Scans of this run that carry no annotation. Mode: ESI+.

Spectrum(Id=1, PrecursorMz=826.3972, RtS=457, data=[(152.0700, 327), (157.1005, 100), (188.0865, 124), (361.2737, 584), (415.7183, 118), (437.1967, 242), (438.1902, 112), (562.2965, 145), (567.1149, 112), (580.3073, 614), (581.3204, 230), (623.7643, 103), (628.3358, 115), (647.8976, 121), (790.3849, 150), (808.3786, 189), (824.3739, 124), (826.3985, 1000)])

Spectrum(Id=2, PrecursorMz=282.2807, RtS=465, data=[(82.0625, 124), (115.0776, 69), (130.9408, 159), (131.0090, 197), (133.0645, 137), (135.0810, 103), (168.1760, 77), (188.9289, 90), (198.1121, 116), (208.9910, 120), (210.9717, 69), (235.0106, 86), (239.0393, 82), (246.9908, 73), (252.2705, 107), (256.9563, 129), (266.2640, 69), (282.2823, 1000)])

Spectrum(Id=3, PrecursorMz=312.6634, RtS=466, data=[(97.1055, 273), (105.0718, 231), (106.0856, 1000), (126.0402, 314), (131.0072, 240), (159.0445, 231), (166.9843, 364), (180.0117, 314), (184.0487, 413), (185.0830, 240), (237.0354, 281), (237.9911, 306), (244.0222, 273), (267.1537, 347), (276.1505, 893), (287.1457, 231), (296.2949, 909), (297.3008, 388)])

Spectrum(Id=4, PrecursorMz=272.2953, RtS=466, data=[(116.9824, 60), (147.0818, 139), (154.9423, 97), (157.0597, 60), (159.0780, 60), (167.0202, 101), (201.0172, 101), (206.0175, 71), (206.0328, 101), (206.0728, 82), (211.1265, 67), (219.1981, 79), (224.0017, 90), (228.1854, 67), (235.2021, 86), (256.0016, 82), (270.3136, 94), (272.2931, 1000)])

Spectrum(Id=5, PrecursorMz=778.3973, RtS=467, data=[(122.0620, 109), (140.0701, 105), (152.0702, 184), (170.0847, 129), (188.1058, 61), (294.0761, 83), (313.2756, 895), (314.2777, 65), (315.2852, 89), (350.1476, 64), (514.2877, 196), (532.3044, 562), (533.3168, 91), (562.3137, 79), (742.3907, 75), (760.3902, 196), (761.3848, 84), (778.3984, 1000)])

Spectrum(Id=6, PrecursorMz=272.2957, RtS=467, data=[(95.0835, 85), (135.0819, 70), (139.0301, 150), (159.1098, 70), (173.0128, 82), (184.0182, 94), (185.0240, 73), (190.9638, 85), (191.0465, 100), (206.0730, 97), (207.0079, 79), (223.0627, 70), (223.1046, 73), (228.0396, 117), (229.1664, 70), (236.0452, 70), (258.9896, 97), (272.2938, 1000)])

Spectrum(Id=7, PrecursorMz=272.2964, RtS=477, data=[(77.0401, 37), (118.0260, 34), (120.0238, 34), (136.9319, 53), (149.0088, 25), (167.0233, 29), (167.9170, 29), (172.9539, 17), (178.0078, 19), (184.0745, 36), (190.9642, 31), (193.0213, 26), (212.9972, 20), (221.0477, 33), (246.8498, 25), (246.9793, 32), (254.2899, 57), (272.2953, 1000)])

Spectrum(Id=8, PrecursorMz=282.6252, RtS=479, data=[(76.0382, 342), (98.9762, 303), (105.1092, 355), (107.0832, 671), (109.0006, 592), (118.9218, 579), (133.0639, 1000), (148.0043, 382), (149.0307, 316), (172.9559, 987), (192.9624, 342), (198.9713, 316), (199.9731, 421), (203.0024, 421), (228.9717, 355), (251.9900, 329), (254.1306, 395), (264.2410, 329)])

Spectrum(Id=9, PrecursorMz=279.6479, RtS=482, data=[(81.0671, 271), (83.0948, 193), (98.9757, 229), (104.1085, 608), (112.9896, 193), (118.9196, 205), (139.0304, 199), (154.9406, 355), (167.0267, 295), (168.0309, 229), (184.0746, 1000), (185.0064, 259), (210.9757, 199), (228.9795, 265), (240.0990, 482), (241.0981, 223), (242.7937, 211), (245.1470, 199)])

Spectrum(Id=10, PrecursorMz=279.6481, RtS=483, data=[(86.0955, 479), (112.9901, 298), (125.0022, 415), (133.0642, 309), (136.9320, 521), (149.0235, 287), (165.0783, 319), (167.1179, 351), (180.9625, 638), (184.0714, 904), (198.9657, 458), (216.9807, 511), (224.1009, 458), (228.9774, 776), (240.1058, 1000), (245.9876, 309), (253.1491, 287), (271.1535, 383)])

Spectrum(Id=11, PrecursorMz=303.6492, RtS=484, data=[(104.1056, 636), (135.1205, 194), (145.1002, 297), (154.9472, 182), (160.0490, 267), (162.9530, 230), (175.0379, 206), (180.9557, 248), (184.0765, 1000), (190.9656, 182), (197.9247, 206), (199.2208, 194), (209.1102, 206), (216.9789, 255), (240.1061, 339), (266.0851, 200), (269.9889, 218), (285.1920, 212)])

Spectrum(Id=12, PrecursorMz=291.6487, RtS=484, data=[(91.0553, 571), (97.1023, 351), (104.1057, 520), (123.1189, 351), (123.9549, 364), (131.0049, 403), (136.9315, 1000), (139.1158, 390), (154.9443, 455), (167.0402, 364), (180.9616, 377), (184.0697, 571), (185.0166, 364), (198.9686, 520), (217.9825, 351), (246.9962, 559), (247.9238, 377), (263.0360, 584)])

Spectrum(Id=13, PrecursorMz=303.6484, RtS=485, data=[(86.0965, 607), (104.1071, 924), (162.9465, 583), (166.9897, 468), (167.0468, 418), (184.0716, 1000), (185.0278, 418), (195.0862, 494), (213.0765, 342), (220.9738, 329), (228.9773, 329), (236.1087, 367), (240.1051, 570), (242.0864, 367), (246.9290, 456), (259.0210, 392), (261.9608, 430), (267.1935, 354)])

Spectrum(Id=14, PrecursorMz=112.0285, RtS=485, data=[(74.9746, 74), (84.0147, 404), (88.0125, 148), (90.0141, 104), (93.0188, 135), (97.0101, 270), (98.0062, 104), (99.0202, 552), (100.0078, 126), (103.0220, 143), (106.0171, 465), (109.0212, 109), (109.0391, 170), (112.0292, 1000)])

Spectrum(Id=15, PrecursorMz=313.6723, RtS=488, data=[(123.1184, 80), (150.0362, 71), (154.9411, 99), (184.0752, 403), (185.0833, 73), (196.0270, 71), (240.0574, 141), (240.1010, 267), (241.1063, 97), (243.2109, 71), (257.2319, 73), (272.9975, 85), (277.1579, 127), (295.1931, 90), (296.2957, 392), (297.2345, 80), (297.2986, 170), (313.6750, 1000)])

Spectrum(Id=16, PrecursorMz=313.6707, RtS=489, data=[(126.0021, 77), (149.0120, 117), (149.0597, 195), (162.9150, 96), (167.0271, 136), (180.9616, 77), (184.0743, 285), (198.9706, 117), (221.0302, 117), (239.0460, 155), (240.0597, 93), (240.1009, 557), (266.0928, 99), (268.1602, 165), (276.7861, 85), (277.1526, 293), (296.2966, 323), (313.6721, 1000)])

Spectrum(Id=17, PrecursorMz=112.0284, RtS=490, data=[(75.0087, 108), (76.9799, 117), (84.0136, 94), (88.0028, 111), (90.0147, 179), (90.9448, 60), (93.0195, 202), (96.9902, 88), (97.0088, 140), (98.0061, 31), (99.0230, 208), (106.0330, 148), (109.0179, 105), (112.0293, 1000)])

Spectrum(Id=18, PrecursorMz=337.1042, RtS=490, data=[(113.0252, 52), (171.0080, 52), (173.9742, 69), (184.0742, 47), (186.1034, 69), (196.8864, 54), (200.0312, 90), (245.0007, 62), (250.1412, 45), (255.2130, 56), (262.0348, 47), (263.0031, 47), (273.0437, 60), (292.8619, 52), (306.6814, 52), (334.1118, 62), (335.2216, 69), (337.1080, 1000)])

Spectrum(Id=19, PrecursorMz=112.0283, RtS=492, data=[(81.0099, 130), (88.0235, 82), (93.0196, 397), (97.9973, 103), (99.0211, 171), (101.9944, 65), (102.0263, 82), (106.0145, 226), (107.0133, 92), (112.0276, 1000)])

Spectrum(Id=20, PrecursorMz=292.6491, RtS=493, data=[(94.0393, 209), (133.9692, 238), (136.9274, 857), (149.0103, 238), (155.0891, 181), (172.9568, 1000), (190.9588, 609), (194.9465, 229), (199.0264, 181), (210.9644, 467), (228.9763, 619), (230.9985, 257), (239.9840, 352), (246.9890, 657), (251.1492, 229), (275.1691, 238), (284.7969, 257), (286.1596, 181)])

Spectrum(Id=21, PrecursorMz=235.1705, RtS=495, data=[(100.9909, 48), (123.0431, 50), (158.0424, 66), (164.9859, 40), (179.1089, 281), (180.1142, 56), (195.0185, 44), (235.1698, 1000)])

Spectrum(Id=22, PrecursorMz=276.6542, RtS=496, data=[(104.1055, 167), (136.9334, 184), (167.0445, 190), (172.9558, 155), (180.9592, 345), (184.0740, 1000), (192.9612, 184), (198.9642, 368), (217.9907, 149), (232.0339, 144), (234.9208, 230), (240.1003, 144), (240.2504, 149), (242.0663, 253), (267.8222, 178), (268.1021, 161), (268.1465, 195), (268.9369, 149)])

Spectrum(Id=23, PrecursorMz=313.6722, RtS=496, data=[(112.9906, 138), (136.9311, 140), (149.0621, 85), (163.1987, 88), (167.0458, 88), (172.9537, 76), (180.9587, 81), (184.0737, 498), (185.0791, 79), (198.9723, 76), (228.9833, 75), (258.0317, 78), (268.1492, 106), (273.0083, 91), (277.1552, 438), (286.1606, 178), (288.1654, 81), (313.6709, 1000)])

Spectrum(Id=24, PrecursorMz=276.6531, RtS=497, data=[(86.0979, 333), (104.1066, 280), (111.0844, 333), (135.1153, 387), (136.9206, 290), (159.0540, 226), (165.0519, 645), (184.0720, 882), (203.0999, 269), (216.9778, 226), (218.0007, 387), (228.9631, 376), (229.0927, 312), (235.0037, 226), (236.9868, 204), (256.0050, 1000), (257.1570, 258), (275.1491, 237)])

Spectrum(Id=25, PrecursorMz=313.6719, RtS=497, data=[(125.0016, 72), (136.1778, 47), (149.0101, 56), (154.9463, 44), (162.9453, 75), (163.0162, 43), (167.0435, 75), (184.0775, 267), (185.0754, 45), (198.9675, 59), (217.9821, 56), (234.0837, 45), (254.9940, 79), (277.1529, 356), (278.1600, 49), (286.1622, 73), (297.1649, 85), (313.6725, 1000)])

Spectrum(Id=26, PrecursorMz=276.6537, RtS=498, data=[(85.0296, 596), (95.0839, 439), (102.0758, 474), (112.9882, 421), (137.1319, 561), (139.0311, 544), (140.9255, 456), (154.1679, 754), (162.9479, 491), (184.0769, 1000), (214.9355, 526), (216.9736, 474), (221.1199, 439), (254.9981, 649), (256.0013, 526), (258.7390, 684), (270.9021, 474), (275.1415, 491)])

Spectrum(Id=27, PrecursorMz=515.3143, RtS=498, data=[(86.0951, 81), (104.1072, 600), (105.1094, 33), (146.9821, 101), (180.9583, 29), (184.0729, 57), (216.9802, 43), (313.2747, 112), (459.2481, 680), (460.2531, 66), (478.3322, 45), (479.3316, 30), (515.3148, 1000)])

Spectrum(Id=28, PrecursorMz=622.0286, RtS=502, data=[(184.0779, 29), (194.9973, 33), (265.0089, 29), (265.9412, 36), (317.0691, 43), (329.9575, 53), (331.9536, 31), (363.2971, 31), (426.7641, 29), (440.2043, 35), (441.2377, 51), (455.9936, 53), (522.3530, 31), (540.0017, 46), (619.3691, 164), (620.2775, 29), (620.3726, 84), (622.0320, 1000)])

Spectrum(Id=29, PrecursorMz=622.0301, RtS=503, data=[(184.0754, 29), (227.0580, 30), (265.0028, 43), (283.0253, 31), (290.9325, 37), (331.9533, 56), (333.9551, 42), (339.2862, 41), (363.2874, 47), (393.9712, 41), (475.9996, 38), (477.9882, 47), (538.7872, 33), (540.0113, 56), (605.2981, 54), (619.3724, 164), (620.3752, 45), (622.0280, 1000)])

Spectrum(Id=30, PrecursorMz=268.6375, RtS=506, data=[(122.9195, 225), (131.0041, 412), (136.0643, 353), (147.1224, 314), (151.9463, 304), (157.0049, 255), (167.0227, 314), (167.0393, 255), (178.1232, 1000), (179.0131, 245), (184.9548, 422), (189.0429, 255), (192.1400, 323), (193.1460, 686), (195.0152, 598), (221.0349, 431), (244.9695, 333), (267.1251, 245)])

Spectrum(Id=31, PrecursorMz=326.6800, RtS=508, data=[(139.0354, 109), (154.9379, 155), (162.9473, 148), (167.0464, 115), (181.0237, 181), (182.0158, 112), (184.0722, 625), (190.9633, 148), (192.9551, 207), (246.9929, 168), (270.0410, 155), (281.1606, 411), (286.1269, 99), (286.3094, 112), (287.1946, 99), (290.1648, 1000), (321.6777, 115), (326.6775, 352)])

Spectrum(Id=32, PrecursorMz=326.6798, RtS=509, data=[(112.9900, 91), (127.1158, 96), (158.0406, 88), (167.0491, 88), (170.0609, 151), (180.9627, 88), (184.0750, 302), (198.9656, 88), (210.9677, 242), (244.0338, 176), (260.1274, 159), (280.8472, 91), (281.1575, 203), (290.1656, 1000), (301.1529, 132), (301.1785, 88), (314.0752, 148), (326.6792, 376)])

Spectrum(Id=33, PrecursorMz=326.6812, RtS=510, data=[(112.9958, 161), (118.9265, 129), (125.0021, 143), (135.1188, 122), (143.0133, 122), (154.9424, 151), (162.9467, 147), (167.0488, 276), (184.0743, 835), (198.9711, 154), (233.0390, 168), (240.0985, 215), (273.0133, 133), (273.1193, 125), (281.1579, 190), (290.1585, 1000), (296.0562, 208), (326.6767, 796)])

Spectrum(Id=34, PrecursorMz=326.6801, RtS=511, data=[(84.0162, 103), (104.1090, 258), (109.0997, 94), (137.8649, 81), (162.9492, 77), (167.0239, 107), (184.0759, 265), (185.0782, 92), (212.9279, 74), (244.0237, 120), (254.9865, 81), (280.8423, 133), (281.1588, 212), (283.9757, 79), (290.1629, 1000), (291.1718, 182), (301.1817, 94), (326.6790, 473)])

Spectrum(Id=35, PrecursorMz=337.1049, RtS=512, data=[(111.1053, 84), (124.0562, 94), (133.0637, 78), (139.0071, 81), (140.9630, 97), (142.9966, 75), (149.0140, 84), (156.0790, 75), (159.0743, 81), (181.0875, 84), (185.0735, 123), (203.0225, 78), (245.9866, 117), (263.0506, 104), (264.0444, 94), (281.1940, 84), (289.1378, 101), (337.1048, 1000)])

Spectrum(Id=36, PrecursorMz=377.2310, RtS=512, data=[(86.0957, 51), (93.0697, 41), (124.9988, 67), (163.0089, 41), (184.0747, 1000), (248.0129, 44), (250.1073, 42), (375.1688, 45), (377.2306, 896)])

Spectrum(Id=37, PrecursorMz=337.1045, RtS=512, data=[(99.0818, 105), (119.0461, 83), (121.1035, 72), (140.9059, 69), (193.1222, 75), (197.0707, 72), (198.9371, 72), (199.9349, 135), (203.1050, 72), (240.1031, 69), (242.9841, 72), (277.0667, 72), (281.2564, 113), (314.1237, 75), (316.8499, 69), (332.0430, 113), (335.3314, 77), (337.1057, 1000)])

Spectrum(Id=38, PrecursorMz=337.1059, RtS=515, data=[(80.0231, 102), (112.9941, 94), (123.0387, 177), (125.0220, 102), (177.0132, 91), (179.0471, 113), (206.0502, 91), (217.1239, 117), (223.0061, 132), (262.8977, 136), (263.0112, 151), (284.0924, 79), (288.9799, 117), (294.9853, 87), (300.0261, 94), (332.0318, 174), (335.2221, 117), (337.1067, 1000)])

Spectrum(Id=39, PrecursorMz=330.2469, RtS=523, data=[(76.0208, 46), (87.0286, 46), (129.1015, 63), (134.0277, 43), (137.0959, 43), (155.1711, 63), (171.1217, 41), (184.9938, 68), (199.0760, 84), (209.0294, 45), (226.2559, 99), (236.8956, 56), (241.1931, 46), (284.2474, 121), (313.2231, 88), (321.1869, 58), (328.2281, 43), (330.2500, 1000)])

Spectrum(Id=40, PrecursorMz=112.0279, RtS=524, data=[(84.0130, 144), (90.0170, 184), (93.0214, 547), (95.0134, 219), (96.9945, 184), (97.0105, 413), (98.0078, 303), (99.0209, 134), (100.0119, 179), (106.0224, 249), (106.9971, 149), (107.0133, 378), (112.0282, 1000)])

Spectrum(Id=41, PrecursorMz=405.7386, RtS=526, data=[(104.1069, 55), (116.0151, 98), (148.9946, 60), (184.0754, 1000), (185.0809, 60), (188.9320, 58), (212.1128, 95), (233.0619, 55), (257.0217, 64), (257.0742, 55), (296.9843, 78), (311.9153, 73), (331.9675, 62), (348.2265, 60), (354.2140, 56), (359.1491, 78), (386.9482, 87), (405.7417, 784)])

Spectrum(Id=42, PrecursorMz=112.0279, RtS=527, data=[(74.9783, 72), (82.9822, 39), (84.0126, 123), (89.0021, 120), (93.0209, 199), (97.0074, 65), (97.9833, 56), (99.0206, 160), (100.0081, 58), (106.0128, 93), (107.0131, 62), (109.0200, 72), (110.0145, 111), (112.0277, 1000)])

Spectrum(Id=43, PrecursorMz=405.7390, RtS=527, data=[(119.0003, 158), (142.0316, 97), (162.1063, 97), (184.0733, 1000), (185.0668, 76), (228.1551, 73), (229.0708, 85), (240.9938, 88), (258.1145, 117), (260.9367, 79), (263.0391, 97), (298.1186, 100), (343.0964, 76), (349.2606, 70), (354.7357, 76), (357.6526, 103), (366.1120, 73), (391.2409, 94)])

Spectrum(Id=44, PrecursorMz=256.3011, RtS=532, data=[(137.1243, 77), (143.0905, 119), (154.9414, 128), (166.9772, 196), (167.0255, 166), (181.0605, 132), (184.8788, 81), (186.9093, 72), (194.9812, 89), (199.0917, 111), (203.0059, 128), (207.0608, 98), (212.1488, 98), (223.0535, 379), (238.1265, 72), (239.0309, 81), (241.0861, 77), (256.3012, 1000)])

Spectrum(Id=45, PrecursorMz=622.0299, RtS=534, data=[(184.0748, 113), (185.0783, 35), (212.9118, 35), (216.9849, 36), (244.9272, 35), (247.9328, 29), (265.0099, 48), (287.9470, 37), (289.9404, 53), (290.9250, 27), (341.3019, 110), (351.9621, 39), (393.9734, 57), (461.2649, 34), (539.9961, 64), (558.0222, 35), (620.4363, 32), (622.0279, 1000)])

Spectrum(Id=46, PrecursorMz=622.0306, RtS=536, data=[(125.9930, 27), (184.0751, 141), (246.9198, 35), (247.9332, 37), (269.9407, 53), (283.0183, 87), (289.9470, 39), (341.3044, 38), (443.2524, 86), (457.9936, 58), (461.2633, 44), (470.7088, 28), (475.9980, 41), (477.9881, 44), (540.0065, 74), (558.0027, 28), (620.3892, 37), (622.0287, 1000)])

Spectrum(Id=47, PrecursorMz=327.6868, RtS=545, data=[(115.0611, 55), (149.0115, 71), (162.9476, 105), (167.0448, 133), (184.0720, 208), (192.9500, 55), (227.0763, 59), (246.9894, 74), (267.2628, 55), (290.8929, 64), (291.1720, 215), (298.1503, 61), (299.6752, 225), (300.1776, 227), (308.6785, 157), (314.0616, 62), (315.0769, 55), (327.6901, 1000)])

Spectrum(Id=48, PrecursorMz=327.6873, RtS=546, data=[(112.9919, 70), (125.0004, 72), (162.9460, 92), (167.0236, 70), (167.0450, 57), (184.0778, 142), (210.9710, 115), (228.9789, 113), (272.9994, 64), (291.1729, 482), (293.1632, 65), (295.3415, 59), (299.6731, 248), (300.1753, 250), (310.2884, 61), (314.0641, 73), (318.6842, 83), (327.6877, 1000)])

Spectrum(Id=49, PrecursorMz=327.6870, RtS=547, data=[(139.0313, 67), (149.0103, 95), (167.0228, 151), (184.0791, 230), (216.9760, 86), (228.9863, 100), (280.1032, 93), (281.8637, 79), (291.1722, 193), (295.3371, 67), (299.6764, 401), (300.1020, 70), (300.1862, 148), (303.0168, 67), (311.1513, 88), (311.1892, 72), (325.3037, 93), (327.6890, 1000)])

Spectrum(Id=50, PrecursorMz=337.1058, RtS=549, data=[(81.0695, 160), (85.0582, 82), (124.9998, 95), (151.0898, 98), (199.9359, 98), (201.9178, 82), (214.9350, 95), (235.0518, 105), (256.0068, 141), (265.9999, 163), (267.2697, 85), (276.1317, 88), (293.1543, 95), (296.8990, 121), (311.8620, 105), (319.2945, 91), (335.2336, 88), (337.1022, 1000)])

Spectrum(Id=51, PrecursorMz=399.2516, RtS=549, data=[(95.0744, 77), (107.0690, 74), (109.0939, 89), (133.0896, 126), (135.0772, 105), (158.0267, 92), (185.1017, 86), (221.9993, 92), (263.0533, 77), (271.1564, 200), (272.1555, 92), (321.2064, 77), (353.6546, 117), (371.1117, 74), (373.2231, 102), (380.8393, 80), (392.0947, 92), (399.2507, 1000)])

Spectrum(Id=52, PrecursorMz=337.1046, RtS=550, data=[(130.9973, 88), (151.0929, 88), (159.0262, 82), (166.9880, 94), (168.9820, 126), (201.0635, 73), (201.1410, 94), (240.1525, 70), (263.0092, 111), (263.0528, 79), (276.8070, 73), (281.9665, 82), (299.1072, 73), (319.2385, 100), (328.1663, 85), (328.6691, 70), (335.1680, 70), (337.1059, 1000)])

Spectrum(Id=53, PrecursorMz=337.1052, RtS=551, data=[(81.0690, 269), (135.1004, 114), (151.0969, 99), (165.0567, 169), (238.0031, 109), (242.9529, 109), (262.9198, 129), (272.9506, 119), (275.0137, 90), (279.0927, 179), (301.0422, 139), (309.6858, 95), (313.2101, 124), (327.6842, 254), (330.0531, 95), (335.1999, 109), (335.2604, 104), (337.1079, 1000)])

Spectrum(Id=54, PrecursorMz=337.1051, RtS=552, data=[(80.9512, 128), (83.0874, 78), (123.0867, 78), (133.0957, 97), (137.0529, 93), (159.9987, 74), (167.0113, 117), (170.9284, 82), (179.1320, 109), (187.9743, 101), (197.9086, 109), (247.0829, 113), (247.9435, 74), (276.9885, 93), (314.8647, 66), (331.2101, 117), (335.2216, 218), (337.1083, 1000)])

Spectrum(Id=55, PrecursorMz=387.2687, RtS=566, data=[(130.0493, 86), (133.0307, 102), (185.0780, 77), (226.2533, 124), (244.9690, 75), (282.2766, 86), (283.1904, 102), (284.2559, 265), (325.2379, 86), (329.9376, 75), (331.8971, 116), (331.9364, 83), (334.9224, 83), (335.2350, 99), (340.7561, 75), (349.6999, 75), (370.2448, 124), (387.2710, 1000)])

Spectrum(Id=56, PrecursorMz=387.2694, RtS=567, data=[(83.0876, 37), (110.0817, 42), (162.0153, 40), (169.0157, 35), (184.0688, 34), (226.2570, 78), (241.2202, 48), (262.2464, 45), (284.2507, 166), (285.2592, 48), (292.9464, 42), (309.1606, 49), (352.9243, 48), (368.2581, 34), (385.1149, 35), (385.2596, 78), (385.2953, 40), (387.2699, 1000)])

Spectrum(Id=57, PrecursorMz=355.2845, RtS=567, data=[(97.0091, 95), (123.0561, 118), (127.1476, 105), (188.9598, 86), (206.9610, 82), (207.0201, 79), (207.0637, 82), (221.8810, 155), (223.0626, 92), (233.0108, 102), (297.0107, 79), (331.3055, 280), (333.2939, 76), (336.7535, 92), (349.2829, 86), (349.3168, 188), (353.2874, 158), (355.2815, 1000)])

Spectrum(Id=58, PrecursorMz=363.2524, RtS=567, data=[(130.9989, 59), (144.1426, 115), (179.0062, 119), (213.9774, 70), (249.9364, 73), (250.0852, 105), (274.1822, 101), (307.1419, 59), (308.6833, 84), (315.1435, 52), (318.0009, 66), (329.1860, 66), (334.9678, 94), (338.1539, 77), (338.9652, 94), (347.2932, 73), (359.2447, 101), (363.2564, 1000)])

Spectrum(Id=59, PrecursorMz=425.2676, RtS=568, data=[(85.0278, 304), (86.0323, 55), (86.0977, 46), (95.0844, 44), (99.9857, 46), (131.0034, 53), (184.0773, 177), (192.9216, 49), (259.1562, 46), (294.0890, 46), (324.1020, 48), (329.1326, 49), (332.2199, 76), (334.9400, 76), (376.4268, 48), (379.1780, 59), (409.7843, 70), (425.2684, 1000)])

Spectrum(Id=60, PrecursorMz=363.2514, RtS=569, data=[(123.1210, 62), (149.0564, 47), (177.0220, 60), (189.1376, 94), (198.0605, 50), (216.9661, 57), (223.1167, 52), (226.9586, 50), (230.9859, 57), (246.8745, 45), (249.1926, 42), (255.0250, 72), (266.3226, 42), (280.9701, 62), (294.1185, 67), (320.0897, 65), (361.1878, 164), (363.2469, 1000)])

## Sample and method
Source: Mus musculus
Instrument: maXis
Study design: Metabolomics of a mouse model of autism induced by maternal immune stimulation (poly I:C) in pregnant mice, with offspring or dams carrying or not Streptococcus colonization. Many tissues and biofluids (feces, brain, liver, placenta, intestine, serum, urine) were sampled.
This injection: material: fetal liver; treatment: saline, no Streptococcus
Dataset: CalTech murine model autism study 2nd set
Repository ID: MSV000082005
